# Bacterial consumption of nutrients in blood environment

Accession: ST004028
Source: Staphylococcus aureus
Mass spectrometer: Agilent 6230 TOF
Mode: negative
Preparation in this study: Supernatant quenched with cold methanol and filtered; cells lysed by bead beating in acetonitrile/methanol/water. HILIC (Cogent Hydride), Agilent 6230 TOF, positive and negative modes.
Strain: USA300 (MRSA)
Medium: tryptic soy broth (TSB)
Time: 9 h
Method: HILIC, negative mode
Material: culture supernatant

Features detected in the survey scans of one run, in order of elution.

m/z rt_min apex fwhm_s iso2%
503.166 6.73 6.2e3 17 -
509.041 6.73 5.3e3 41 -
186.037 6.75 1.4e4 15 -
118.050 6.75 1.3e4 15 -
876.822 6.75 6.0e3 33 -
273.069 6.76 7.2e3 30 -
594.842 6.76 6.7e3 31 -
154.975 6.78 7.8e3 67 -
413.109 6.78 6.0e3 19 -
205.081 6.80 2.4e4 30 -
604.871 6.80 1.8e4 32 -
740.846 6.80 1.3e4 32 -
182.985 6.80 6.3e3 24 -
730.817 6.80 5.8e3 31 -
359.156 6.80 5.7e3 26 -
341.058 6.80 5.5e3 15 -
154.978 6.81 7.1e3 9 -
526.856 6.83 5.4e3 32 -
458.868 6.83 5.4e3 32 -
536.883 6.85 2.0e4 33 -
468.896 6.85 1.9e4 30 -
672.858 6.85 1.7e4 31 -
573.318 6.85 7.6e3 58 -
563.182 6.86 7.9e3 15 -
756.820 6.90 8.1e3 25 -
662.830 6.90 6.0e3 32 -
237.984 6.91 2.9e4 50 -
673.270 6.91 5.2e3 20 -
373.065 6.93 1.8e4 34 -
688.832 6.93 1.0e4 23 21
824.809 6.95 6.6e3 24 -
301.149 6.98 2.1e4 17 -
311.046 6.98 2.1e4 15 -
441.053 6.98 6.6e3 44 -
265.129 6.98 6.5e3 14 -
240.088 6.98 5.4e3 26 -
243.059 7.00 3.9e4 15 -
379.122 7.00 2.7e4 20 -
617.275 7.01 7.3e3 18 -
381.084 7.03 4.1e4 10 -
313.097 7.03 1.8e4 11 -
267.091 7.03 7.4e3 13 -
652.369 7.03 6.9e3 14 -
304.035 7.03 5.3e3 22 -
688.327 7.05 1.2e4 14 -
305.077 7.06 3.6e4 32 9
279.070 7.06 3.2e4 15 -
400.908 7.06 2.4e4 30 -
332.920 7.06 2.4e4 27 -
211.082 7.06 2.2e4 12 -
345.176 7.06 1.5e4 13 -
552.857 7.06 1.2e4 20 -
666.346 7.06 1.2e4 18 -
620.844 7.06 1.0e4 23 -
239.089 7.06 9.7e3 104 -
165.075 7.06 6.9e3 20 -
756.315 7.06 6.4e3 13 -
226.077 7.08 6.9e3 22 -
1037.999 7.08 6.0e3 44 -
417.160 7.08 5.8e3 8 -
337.150 7.10 2.8e4 7 -
405.139 7.10 1.9e4 8 -
650.387 7.10 1.8e4 7 -
349.168 7.10 1.1e4 9 -
718.373 7.10 9.6e3 7 -
772.795 7.10 6.4e3 18 -
449.235 7.10 6.4e3 8 -
442.169 7.10 5.9e3 11 -
352.161 7.11 3.4e4 7 -
388.215 7.11 3.2e4 4 -
420.149 7.11 3.1e4 8 -
511.255 7.11 2.3e4 7 -
306.156 7.11 1.6e4 8 -
416.882 7.11 1.5e4 8 -
484.869 7.11 1.5e4 16 -
636.819 7.11 1.1e4 8 -
568.832 7.11 9.8e3 8 -
704.807 7.11 8.8e3 17 -
720.780 7.11 8.1e3 5 -
363.181 7.11 7.7e3 7 -
788.765 7.11 6.2e3 19 -
348.894 7.13 2.0e4 12 -
349.112 7.13 1.2e4 10 -
500.843 7.13 1.1e4 7 -
442.227 7.13 1.1e4 9 -
281.124 7.13 9.1e3 9 -
426.234 7.13 7.5e3 6 -
652.793 7.13 7.5e3 7 -
736.754 7.13 6.1e3 10 -
432.856 7.15 1.5e4 20 -
668.766 7.15 9.1e3 11 -
584.805 7.15 8.9e3 13 -
148.050 7.15 8.5e3 8 -
473.001 7.15 7.1e3 117 -
820.717 7.15 5.6e3 11 -
752.727 7.16 6.6e3 59 -
282.906 7.16 5.9e3 90 -
836.691 7.16 5.8e3 21 -
321.052 7.18 3.7e4 73 -
448.830 7.18 1.8e4 92 -
600.779 7.18 1.2e4 87 -
768.701 7.18 8.7e3 20 59
784.677 7.18 7.1e3 20 -
366.867 7.18 6.8e3 90 -
280.907 7.20 3.1e4 98 -
130.957 7.20 2.8e4 103 -
405.014 7.20 1.0e4 91 -
684.740 7.20 9.6e3 20 -
198.016 7.21 1.1e4 11 -
534.790 7.21 6.6e3 89 -
250.028 7.21 6.6e3 23 -
323.051 7.23 6.0e3 73 -
114.054 7.25 1.4e4 13 -
182.043 7.26 1.5e4 16 -
534.877 7.26 8.6e3 16 -
854.731 7.26 5.4e3 10 -
450.916 7.28 9.6e3 17 -
618.837 7.28 7.0e3 19 -
434.942 7.28 5.3e3 16 -
602.864 7.28 5.2e3 14 -
282.993 7.30 1.5e4 16 -
266.003 7.30 7.4e3 16 -
518.902 7.30 5.5e3 21 -
407.100 7.30 5.3e3 15 -
199.032 7.31 4.5e4 16 -
215.006 7.31 4.3e4 16 -
298.967 7.31 1.5e4 15 -
366.954 7.31 1.1e4 16 -
201.087 7.31 8.0e3 29 -
267.017 7.31 6.8e3 19 -
550.851 7.31 6.2e3 16 -
702.797 7.31 6.0e3 18 -
134.046 7.31 5.4e3 34 -
466.890 7.33 7.7e3 17 -
301.055 7.33 6.5e3 10 -
382.928 7.36 1.0e4 18 -
786.755 7.36 5.5e3 17 -
205.081 7.43 5.3e3 20 -
1047.064 7.48 7.3e3 11 43
785.152 7.48 6.4e3 12 -
963.102 7.50 1.2e4 13 49
947.128 7.50 1.1e4 11 33
701.192 7.50 1.0e4 10 46
665.214 7.51 3.3e4 10 10
879.142 7.51 2.4e4 11 27
779.206 7.51 1.8e4 10 13
863.167 7.51 1.5e4 11 22
1031.090 7.51 9.3e3 12 -
1115.050 7.51 5.5e3 12 -
575.232 7.56 5.5e3 21 -
1037.998 7.60 6.5e3 90 -
145.060 7.61 2.0e4 12 -
213.048 7.61 1.0e4 11 -
345.176 7.63 1.6e4 31 -
322.055 7.65 5.7e3 60 -
196.071 7.68 2.0e4 15 -
556.963 7.70 5.6e3 100 -
450.829 7.71 7.8e3 82 -
618.751 7.71 6.4e3 81 -
652.373 7.73 1.1e4 36 -
760.256 7.76 6.0e3 15 -
686.739 7.80 5.4e3 60 -
532.791 7.81 1.5e4 88 -
516.817 7.83 1.2e4 94 -
753.378 7.83 5.3e3 28 -
364.868 7.85 2.4e4 96 -
420.151 7.85 7.4e3 67 -
232.092 7.85 6.1e3 32 -
868.638 7.88 6.2e3 57 -
791.334 7.88 6.2e3 31 -
852.662 7.90 6.2e3 60 -
388.154 7.91 9.4e3 42 -
298.880 7.91 8.0e3 82 -
734.348 7.96 2.0e4 21 -
718.373 7.96 8.1e3 19 -
192.076 7.98 1.2e4 54 -
281.124 7.98 9.0e3 41 -
616.752 8.01 1.2e4 87 -
735.351 8.01 8.1e3 20 -
849.375 8.03 1.0e4 13 24
811.419 8.03 8.3e3 12 -
464.804 8.05 1.4e4 63 -
382.841 8.05 7.5e3 88 -
550.764 8.05 6.1e3 58 -
214.918 8.06 8.1e3 95 -
212.919 8.10 4.4e4 93 -
296.881 8.10 3.2e4 67 -
548.765 8.10 1.1e4 55 -
700.714 8.10 9.6e3 86 -
286.853 8.10 6.7e3 76 -
716.689 8.10 5.9e3 57 -
632.727 8.11 7.9e3 53 -
427.237 8.11 7.8e3 23 -
90.132 8.11 6.0e3 6 -
380.842 8.13 2.1e4 86 -
466.803 8.13 7.0e3 59 -
426.235 8.16 3.0e4 26 -
526.192 8.16 1.2e4 23 18
510.205 8.16 9.3e3 22 -
594.171 8.16 5.3e3 33 -
372.812 8.18 5.5e3 58 -
442.229 8.20 4.0e4 30 -
306.073 8.20 9.1e3 88 -
522.763 8.20 6.3e3 79 -
705.307 8.21 8.3e3 45 -
301.001 8.21 7.6e3 57 -
246.108 8.21 6.6e3 32 -
313.096 8.23 7.5e3 15 -
702.713 8.23 6.4e3 84 -
370.814 8.25 6.8e3 67 -
111.860 8.25 5.6e3 9 -
704.304 8.26 2.0e4 47 -
968.005 8.26 2.0e4 181 -
217.936 8.26 5.9e3 62 -
299.087 8.28 7.8e3 69 -
90.139 8.28 6.6e3 4 -
696.392 8.30 6.2e3 40 -
216.097 8.33 1.1e4 38 -
120.927 8.33 1.1e4 96 -
202.891 8.33 8.5e3 78 -
218.932 8.35 4.3e4 66 -
187.107 8.35 1.1e4 16 -
1098.561 8.35 7.4e3 49 -
270.879 8.35 5.9e3 98 -
1022.545 8.35 5.4e3 11 -
606.725 8.36 5.7e3 68 -
118.930 8.38 2.5e4 95 -
220.932 8.40 1.0e4 67 -
496.182 8.43 5.4e3 19 -
412.219 8.45 2.2e4 33 9
197.952 8.45 5.4e3 42 -
354.840 8.50 6.6e3 89 -
240.088 8.51 6.3e3 111 -
438.802 8.54 6.5e3 79 -
621.199 8.54 6.3e3 25 -
677.544 8.56 7.9e3 87 -
241.082 8.58 5.3e3 16 -
173.092 8.59 1.5e4 15 -
650.515 8.64 1.3e4 99 -
90.133 8.64 6.3e3 13 -
258.048 8.66 1.0e4 16 -
428.214 8.66 7.8e3 28 -
288.114 8.68 1.1e4 6 -
326.038 8.68 5.6e3 8 -
131.081 8.68 5.3e3 15 -
210.065 8.69 7.7e3 15 -
220.075 8.69 5.2e3 7 -
1141.764 8.71 9.2e3 15 34
685.358 8.71 7.7e3 22 -
672.335 8.74 2.4e4 25 -
252.145 8.74 2.4e4 30 -
342.180 8.74 6.1e3 31 -
649.512 8.76 2.9e4 88 -
756.296 8.76 2.1e4 24 25
668.344 8.76 7.0e3 20 -
526.156 8.81 1.2e4 20 -
673.338 8.81 9.7e3 24 -
266.932 8.81 7.3e3 85 -
228.097 8.83 2.2e4 30 -
389.039 8.83 1.4e4 86 -
367.140 8.83 1.4e4 45 -
341.181 8.83 1.2e4 32 -
136.989 8.84 6.9e3 10 -
827.267 8.84 5.9e3 12 -
740.323 8.86 1.0e4 23 -
510.182 8.86 7.7e3 20 -
587.129 8.86 7.1e3 16 -
488.199 8.88 2.5e4 20 -
232.092 8.88 1.8e4 24 -
136.985 8.88 8.5e3 20 -
220.937 8.88 5.7e3 19 -
186.917 8.89 8.3e3 77 -
316.051 8.89 5.4e3 25 -
326.078 8.93 8.9e3 16 -
1021.660 8.93 6.6e3 9 -
300.078 8.94 5.6e3 16 -
243.115 8.96 1.0e4 24 -
608.339 8.96 7.9e3 18 -
331.002 8.99 1.4e4 19 -
284.131 8.99 6.7e3 15 -
394.063 8.99 6.0e3 20 -
805.353 9.01 1.5e4 13 20
365.996 9.01 6.4e3 11 -
181.976 9.01 6.3e3 23 -
220.072 9.01 5.7e3 41 -
224.076 9.03 3.2e4 46 -
310.102 9.03 1.5e4 22 -
282.036 9.03 1.3e4 11 -
120.038 9.03 1.1e4 110 -
298.010 9.03 9.0e3 9 -
765.305 9.03 5.8e3 11 -
519.241 9.04 9.3e3 29 -
196.025 9.04 7.0e3 79 -
208.082 9.04 6.3e3 72 -
791.339 9.06 1.2e4 15 21
278.090 9.06 9.6e3 20 -
251.097 9.06 7.7e3 97 -
448.161 9.06 5.9e3 13 -
360.185 9.06 5.6e3 18 -
135.028 9.08 7.2e3 191 -
182.988 9.08 6.7e3 96 -
775.344 9.09 1.5e4 13 -
796.331 9.09 1.1e4 12 -
475.219 9.09 1.0e4 21 -
378.093 9.09 7.8e3 21 -
86.987 9.09 6.0e3 47 -
181.979 9.09 5.7e3 14 -
406.193 9.11 1.6e4 27 -
963.551 9.11 1.4e4 25 20
129.973 9.11 1.3e4 41 -
355.196 9.11 9.7e3 15 -
374.131 9.13 2.1e4 14 -
65.999 9.13 1.1e4 103 -
136.987 9.13 8.3e3 7 -
202.082 9.13 7.2e3 15 -
574.303 9.13 6.2e3 13 -
812.304 9.13 5.5e3 14 -
253.093 9.14 1.7e4 29 -
276.069 9.14 1.1e4 36 -
333.023 9.14 7.7e3 13 -
797.334 9.14 6.1e3 12 -
549.180 9.16 1.9e4 11 -
248.038 9.16 8.2e3 19 -
587.135 9.16 6.1e3 18 -
154.037 9.16 5.8e3 86 -
753.414 9.16 5.6e3 14 -
474.182 9.18 1.2e4 22 -
571.163 9.18 7.8e3 12 -
224.999 9.18 6.5e3 33 -
240.087 9.18 5.7e3 31 -
232.025 9.19 2.8e4 11 -
405.182 9.19 8.0e3 14 -
181.977 9.19 6.1e3 15 -
254.904 9.19 5.5e3 36 -
532.251 9.21 1.8e4 11 -
299.149 9.21 7.5e3 13 -
1021.609 9.21 6.6e3 9 -
166.034 9.21 5.3e3 8 -
89.024 9.23 2.8e4 77 -
300.012 9.23 2.7e4 10 -
200.015 9.23 1.3e4 11 -
372.138 9.23 7.5e3 16 -
627.240 9.23 5.6e3 16 -
351.085 9.23 5.5e3 7 -
398.153 9.24 3.2e4 12 10
611.263 9.24 1.2e4 11 -
417.191 9.24 1.1e4 12 -
278.031 9.24 8.6e3 10 -
783.353 9.24 7.9e3 11 -
462.184 9.24 7.9e3 10 -
221.997 9.24 6.3e3 10 -
435.198 9.26 3.0e4 10 -
396.163 9.26 2.0e4 18 -
589.311 9.26 7.8e3 60 -
604.240 9.26 7.6e3 23 -
601.240 9.26 7.1e3 11 -
679.249 9.26 5.9e3 11 -
154.974 9.28 8.1e3 138 -
136.979 9.28 8.0e3 10 -
337.124 9.28 7.5e3 13 -
480.131 9.29 4.4e4 52 -
288.122 9.29 3.1e4 28 -
564.197 9.29 6.2e3 10 -
388.146 9.31 4.0e4 10 -
544.211 9.31 2.3e4 8 -
529.261 9.31 1.0e4 12 -
389.144 9.31 1.0e4 8 -
245.065 9.31 7.2e3 8 -
450.160 9.31 6.2e3 25 -
744.334 9.33 9.0e3 11 -
415.192 9.33 7.0e3 7 -
307.100 9.33 6.7e3 20 -
402.116 9.34 3.0e4 18 -
573.295 9.34 1.5e4 13 -
453.121 9.34 1.4e4 9 -
290.119 9.34 1.2e4 33 -
216.045 9.34 8.7e3 28 -
887.462 9.34 7.3e3 9 -
385.134 9.36 2.3e4 9 -
375.106 9.36 1.0e4 11 -
622.354 9.36 9.2e3 11 -
351.096 9.36 6.9e3 7 -
198.053 9.36 6.5e3 24 -
469.098 9.36 6.2e3 9 -
407.152 9.36 5.9e3 5 -
431.139 9.38 1.7e4 11 -
356.120 9.38 7.1e3 5 -
577.252 9.38 6.1e3 8 -
326.096 9.38 6.0e3 26 -
404.140 9.39 3.6e4 9 -
289.116 9.39 8.0e3 6 -
426.124 9.39 7.6e3 11 -
90.131 9.39 6.8e3 6 -
462.102 9.39 5.5e3 6 -
440.121 9.41 7.7e3 10 -
574.273 9.41 7.4e3 12 -
555.244 9.43 1.9e4 11 -
327.096 9.43 5.7e3 15 -
333.139 9.44 3.9e4 10 -
369.117 9.44 3.5e4 8 -
